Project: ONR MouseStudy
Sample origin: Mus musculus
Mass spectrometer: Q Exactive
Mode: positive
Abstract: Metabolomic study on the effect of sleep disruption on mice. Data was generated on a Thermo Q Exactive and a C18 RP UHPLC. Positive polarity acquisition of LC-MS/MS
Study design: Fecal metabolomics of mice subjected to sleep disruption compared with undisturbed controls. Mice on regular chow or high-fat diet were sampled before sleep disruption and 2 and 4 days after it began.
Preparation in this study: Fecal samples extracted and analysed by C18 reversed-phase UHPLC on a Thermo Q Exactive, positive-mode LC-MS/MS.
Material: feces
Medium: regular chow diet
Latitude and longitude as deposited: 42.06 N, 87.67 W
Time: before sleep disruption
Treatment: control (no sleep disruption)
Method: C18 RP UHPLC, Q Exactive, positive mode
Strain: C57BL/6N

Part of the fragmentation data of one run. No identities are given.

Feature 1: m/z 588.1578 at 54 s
59.9082 3
77.0947 3
81.0336 6
126.0369 4
132.0112 19
147.8452 3
154.0324 3
162.0212 3
167.1063 3
172.0434 25
173.0457 3
200.0374 45
228.8504 3
246.0185 3
246.0424 100
247.0453 13
383.8553 3
416.6976 4
421.1974 4
536.7246 4

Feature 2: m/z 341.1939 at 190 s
67.0546 15
69.0702 19
70.0655 16
81.0701 28
84.0809 24
93.0699 23
95.0855 30
99.0440 19
107.0856 26
109.1011 22
119.0856 27
126.0915 29
133.1010 15
135.0804 16
137.0595 17
187.1482 15
198.1852 18
287.1638 23
295.1841 16
305.1750 19
323.1840 16
341.1927 100

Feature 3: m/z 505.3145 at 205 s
72.0811 62
81.0701 84
86.0965 90
93.0700 71
95.0856 100
105.0702 55
107.0856 89
109.1012 65
119.0855 86
120.0811 64
121.1012 69
131.0856 62
133.1011 73
145.1013 78
147.1167 75
159.1168 76
161.1326 57
171.1162 55
173.1321 79
187.1480 77
199.1480 63
201.1258 54

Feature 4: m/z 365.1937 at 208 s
67.0545 8
69.0702 9
81.0701 15
83.0856 7
84.0808 11
93.0699 10
95.0855 16
107.0857 9
109.1012 10
119.0855 7
121.1011 10
133.1013 8
139.1119 8
145.1011 6
195.0997 7
263.1613 8
293.2108 10
303.1924 6
321.2018 7
347.1822 11
348.2176 8
365.1938 100

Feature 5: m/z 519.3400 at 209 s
81.0700 74
86.0966 73
95.0855 94
105.0699 48
107.0855 70
119.0856 58
121.1012 51
126.0548 68
131.0856 61
133.1011 50
145.1011 81
147.1167 52
159.1170 69
161.0961 67
161.1324 48
171.1166 53
173.1322 100
185.1319 53
187.1481 62
189.1271 68
191.1429 52
219.1378 62

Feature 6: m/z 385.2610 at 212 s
67.0546 16
69.0701 15
70.0654 16
81.0700 23
84.0810 10
93.0699 21
95.0855 22
99.0801 10
107.0854 15
109.1011 12
119.0855 14
121.1010 14
123.0806 10
125.0961 11
126.0219 17
133.1013 16
135.1169 10
147.1171 13
149.0962 13
275.2007 17
325.1999 10
385.2579 100

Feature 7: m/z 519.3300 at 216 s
70.0654 42
81.0701 81
84.0810 46
93.0700 68
95.0856 83
105.0701 50
107.0854 53
109.1013 60
111.0804 39
119.0857 83
121.1014 82
131.0857 40
133.1013 83
135.0806 43
135.1169 40
145.1011 94
147.1168 68
159.1168 100
173.1322 89
175.1482 72
185.1322 43
187.1484 55

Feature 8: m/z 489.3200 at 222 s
67.0546 48
81.0700 87
93.0700 68
95.0856 77
105.0699 47
107.0855 77
109.1011 55
119.0856 100
121.1011 72
131.0854 47
133.1012 71
135.1170 47
145.1013 85
147.1168 66
159.1168 64
161.1324 48
173.1321 53
175.1479 49
187.1478 49
199.1487 49
357.2790 79
489.3250 68

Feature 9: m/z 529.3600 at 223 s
67.0548 9
70.0655 11
81.0700 16
84.0808 10
93.0701 9
95.0855 10
107.0857 10
109.1010 11
116.0706 15
120.0806 12
121.1016 9
125.0963 12
133.1017 8
138.1276 13
226.1451 9
244.1545 13
293.2110 14
331.0821 12
332.0854 18
342.2664 9
512.3605 15
529.3531 100

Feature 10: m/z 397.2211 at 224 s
67.0545 22
69.0702 18
79.0544 19
81.0700 40
93.0699 32
95.0856 33
102.0914 17
107.0857 24
109.1012 39
119.0855 23
121.1011 27
125.0963 20
135.1168 20
140.0682 29
145.1011 29
147.1165 19
153.0911 18
159.1168 22
227.1270 21
379.2090 18
379.3040 24
397.2197 100

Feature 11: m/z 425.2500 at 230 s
67.0546 10
69.0702 9
81.0701 17
84.0809 11
93.0699 12
95.0854 16
99.0803 9
107.0855 11
109.1011 11
121.1013 10
125.0962 8
131.0853 8
133.1011 10
135.1164 8
145.1009 9
147.0441 9
159.1170 9
177.0542 13
193.1219 8
277.2163 8
293.2108 10
425.2528 100

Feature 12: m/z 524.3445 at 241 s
67.0546 51
71.0858 49
81.0701 100
93.0702 70
95.0494 43
95.0854 72
97.1013 49
99.0806 51
105.0700 53
107.0856 78
109.1014 76
119.0855 65
121.1013 67
125.0962 78
133.1010 48
135.1165 44
147.1165 69
149.1329 52
151.1115 48
155.1067 48
173.1171 44
277.2149 68

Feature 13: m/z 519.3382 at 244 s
67.0545 49
81.0700 72
93.0699 61
95.0856 100
107.0856 66
109.1012 60
119.0855 61
121.1013 74
125.0960 53
133.1012 68
135.0806 42
135.1169 45
145.1011 59
147.1167 50
159.1169 49
161.1321 48
171.1167 42
173.1324 71
175.1480 61
187.1479 42
189.1276 45
219.1382 74

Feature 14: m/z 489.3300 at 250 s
67.0546 59
81.0701 88
93.0702 74
95.0855 100
99.0804 41
105.0698 51
107.0856 92
109.1013 91
119.0856 58
121.1012 92
131.0856 42
133.1010 67
135.1173 60
145.1012 64
147.1167 64
149.1328 40
159.1170 71
161.1326 48
171.1171 46
173.1324 61
175.1489 52
187.1482 43

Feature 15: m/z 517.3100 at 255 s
67.0546 46
81.0701 86
93.0701 54
95.0855 100
97.1010 46
105.0698 44
107.0855 65
109.1011 71
119.0856 59
121.1012 62
125.0962 49
133.1011 58
135.1167 56
145.1015 47
147.1171 61
159.1168 49
161.1326 59
175.1484 46
293.2098 53
367.2999 58
383.2956 86
517.3160 84

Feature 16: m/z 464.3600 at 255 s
67.0545 53
71.0859 58
81.0702 94
93.0698 55
95.0855 100
97.1014 57
99.0805 69
107.0855 64
109.1013 63
119.0854 55
121.1011 73
125.0964 82
133.1010 48
135.1170 68
145.1010 62
147.1170 45
159.1167 49
187.1328 54
203.1274 77
227.1270 71
245.1379 73
277.2166 66

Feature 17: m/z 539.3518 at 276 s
67.0546 59
71.0859 46
81.0702 100
93.0701 71
95.0856 98
104.1072 58
107.0855 69
109.1012 75
119.0858 50
121.1014 59
125.0961 48
133.1013 56
135.1168 81
145.1013 47
147.1169 49
149.1328 44
165.0915 66
173.0962 45
184.0730 54
201.1640 49
277.2170 69
504.3123 65

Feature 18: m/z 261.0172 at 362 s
58.9791 5
107.0607 10
148.0867 5
152.9843 6
170.9949 22
176.0007 51
194.0108 100
195.0149 7
201.0770 20
219.1246 6
238.0003 36

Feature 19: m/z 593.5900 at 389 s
57.0285 2
59.0236 2
128.9099 2
309.3262 28
310.3091 100
311.3135 14
327.3362 21
328.3387 4
530.9824 2
547.6845 2

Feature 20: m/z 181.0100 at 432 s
57.9352 4
82.0286 1
98.9612 9
114.9564 2
115.9640 2
116.9719 100
117.9808 4
121.0758 1
122.0712 2
123.0555 1
125.9722 5
132.9668 2
138.1024 4
139.0864 2
139.0978 4
139.9878 80
140.0818 7
140.9958 15
141.0658 4
148.9617 3
164.0819 7
171.9776 2

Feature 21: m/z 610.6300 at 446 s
64.9779 6
281.2940 29
282.2780 96
283.2827 20
299.3051 22
309.3275 36
310.3087 100
311.3131 11
327.3365 11
404.6728 6
488.7809 7
565.5654 37
566.5701 7
578.3090 5
601.1374 5

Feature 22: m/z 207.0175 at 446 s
58.0651 2
59.0604 2
81.0420 2
83.0605 16
84.0446 3
107.0598 2
115.9641 28
124.0870 25
125.0705 5
133.9746 8
148.0869 18
149.0596 2
149.0709 10
150.0662 6
164.1180 3
165.1136 100
165.9911 2
166.0975 30
166.1170 7
167.0815 3
184.0012 3
190.0974 8

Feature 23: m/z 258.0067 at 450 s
80.9479 5
87.9771 100
90.9766 6
104.0083 80
105.0036 11
107.0602 4
109.0764 1
124.0872 1
147.0141 20
148.0095 6
150.0508 1
155.9645 4
157.0224 1
174.7999 1
190.0199 19
216.1515 1
217.1465 1
